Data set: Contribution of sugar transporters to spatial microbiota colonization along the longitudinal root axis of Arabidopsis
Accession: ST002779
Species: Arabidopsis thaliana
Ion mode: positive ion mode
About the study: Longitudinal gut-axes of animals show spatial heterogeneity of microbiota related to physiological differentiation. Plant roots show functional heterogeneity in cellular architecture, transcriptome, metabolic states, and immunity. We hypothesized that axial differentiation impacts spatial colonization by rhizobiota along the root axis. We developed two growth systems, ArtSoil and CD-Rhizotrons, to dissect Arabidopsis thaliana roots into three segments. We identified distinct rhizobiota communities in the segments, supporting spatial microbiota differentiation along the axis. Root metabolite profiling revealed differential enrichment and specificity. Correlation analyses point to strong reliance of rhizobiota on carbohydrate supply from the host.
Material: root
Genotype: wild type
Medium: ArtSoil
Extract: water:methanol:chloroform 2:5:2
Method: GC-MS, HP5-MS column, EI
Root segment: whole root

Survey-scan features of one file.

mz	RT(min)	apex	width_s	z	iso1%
147.067	21.36	2.3e5	2	1	15
503.113	21.36	1.5e5	2	1	49
207.035	21.36	1.4e5	3	1	21
341.022	21.36	1.2e5	2	1	32
295.106	21.36	8.3e4	2	1	33
369.125	21.36	4.8e4	2	1	38
415.042	21.36	4.6e4	2	1	38
267.004	21.36	4.5e4	2	1	26
400.991	21.36	4.2e4	2	1	35
204.102	21.50	2.2e5	2	1	20
217.108	21.50	7.7e4	2	1	26
73.047	21.51	1.4e5	2	1	8
191.093	21.51	4.0e4	2	1	19
73.047	21.84	1.9e5	2	1	8
324.160	21.84	1.5e5	2	1	28
361.171	21.84	1.2e5	2	1	30
217.102	21.84	7.3e4	2	1	23
169.069	21.84	4.0e4	2	1	14
450.215	21.84	3.9e4	2	1	43
204.101	21.88	3.2e5	2	1	19
217.107	21.88	5.0e4	2	1	25
191.093	21.88	4.7e4	2	1	19
355.073	22.04	3.1e5	2	1	35
429.092	22.04	2.6e5	2	1	42
281.054	22.04	2.5e5	3	1	27
221.086	22.04	2.3e5	2	1	21
147.067	22.04	1.8e5	4	1	15
207.034	22.04	1.3e5	5	1	20
503.112	22.04	1.0e5	2	1	49
341.021	22.04	9.5e4	3	1	33
295.105	22.04	6.5e4	2	1	31
369.124	22.04	3.9e4	2	1	38
267.004	22.04	3.8e4	3	1	26
73.047	22.07	2.3e5	4	1	8
361.172	22.07	2.8e5	2	1	33
217.106	22.07	5.6e4	2	1	24
169.069	22.07	4.3e4	2	1	14
221.086	22.75	1.5e5	3	1	23
73.047	22.75	1.3e5	3	1	9
147.067	22.75	1.3e5	4	1	15
207.034	22.75	1.1e5	135	1	20
295.105	22.75	4.3e4	3	1	30
355.073	22.75	1.9e5	3	1	36
429.093	22.75	1.7e5	3	1	41
281.054	22.75	1.7e5	3	1	27
341.021	22.75	6.7e4	3	1	33
503.112	22.75	6.7e4	2	1	49
382.362	23.16	7.4e4	2	1	32
343.338	23.16	5.0e4	2	1	27
129.073	23.16	4.7e4	2	1	18
472.413	23.16	3.9e4	2	1	40
83.086	23.35	1.5e5	2	1	7
484.414	23.35	1.4e5	2	1	38
394.363	23.35	1.3e5	2	1	31
73.047	23.35	1.1e5	2	1	9
129.073	23.35	9.4e4	2	1	17
255.212	23.35	9.4e4	2	1	22
81.070	23.35	7.2e4	2	1	9
69.070	23.35	5.5e4	2	1	8
159.118	23.35	5.3e4	2	-	-
133.102	23.35	5.1e4	2	1	17
105.070	23.35	5.1e4	2	1	14
145.102	23.35	5.0e4	2	-	-
379.339	23.35	4.7e4	2	1	32
119.086	23.35	4.5e4	2	-	-
147.116	23.35	4.5e4	2	1	16
79.051	23.35	4.3e4	2	-	-
91.055	23.35	4.1e4	2	-	-
253.197	23.35	3.9e4	2	-	-
93.070	23.35	3.8e4	2	-	-
107.086	23.35	3.7e4	2	-	-
393.164	23.52	5.2e4	2	1	38
73.047	23.55	1.0e5	5	1	9
355.073	23.55	1.2e5	3	1	34
281.054	23.55	1.2e5	4	1	28
429.093	23.55	1.0e5	3	1	42
221.086	23.55	9.5e4	3	1	22
341.021	23.55	4.8e4	4	1	31
503.112	23.55	4.0e4	3	1	51
396.379	23.74	3.1e5	2	1	31
357.355	23.74	1.9e5	2	1	27
129.074	23.74	1.9e5	2	1	16
486.430	23.74	1.5e5	2	1	40
73.047	23.74	1.4e5	2	1	8
381.355	23.74	1.1e5	2	1	29
75.027	23.74	1.0e5	3	-	-
95.086	23.74	8.1e4	2	1	9
145.102	23.74	7.7e4	2	-	-
121.102	23.74	7.2e4	2	-	-
105.070	23.74	7.1e4	2	-	-
119.086	23.74	6.9e4	2	-	-
81.070	23.74	6.7e4	2	1	10
255.213	23.74	6.7e4	2	1	21
107.086	23.74	6.3e4	2	-	-
356.346	23.74	6.0e4	2	-	-
91.055	23.74	5.4e4	2	-	-
159.118	23.74	5.1e4	2	-	-
147.116	23.74	5.1e4	2	-	-
79.052	23.74	5.0e4	2	1	9
133.102	23.74	4.9e4	2	-	-
109.101	23.74	4.8e4	2	1	14
161.133	23.74	4.8e4	2	-	-
93.070	23.74	4.7e4	2	-	-
131.085	23.74	4.4e4	2	-	-
143.088	23.74	4.1e4	2	-	-
160.125	23.74	3.9e4	2	-	-
163.149	23.74	3.8e4	2	1	14
135.117	23.74	3.7e4	2	-	-
471.406	23.74	3.7e4	2	1	39
281.054	24.49	8.3e4	5	1	28
221.086	24.49	6.2e4	3	1	23
437.207	24.49	3.8e4	3	1	40
361.172	24.49	1.5e5	3	1	31
73.047	24.49	9.8e4	5	1	8
355.074	24.49	7.4e4	3	1	36
429.093	24.49	6.2e4	3	1	44
217.108	24.49	4.1e4	4	1	23
321.124	24.64	4.2e4	3	1	27
207.039	24.93	5.9e4	6	-	-
429.093	25.62	3.9e4	4	1	40
355.073	25.62	4.5e4	4	1	36
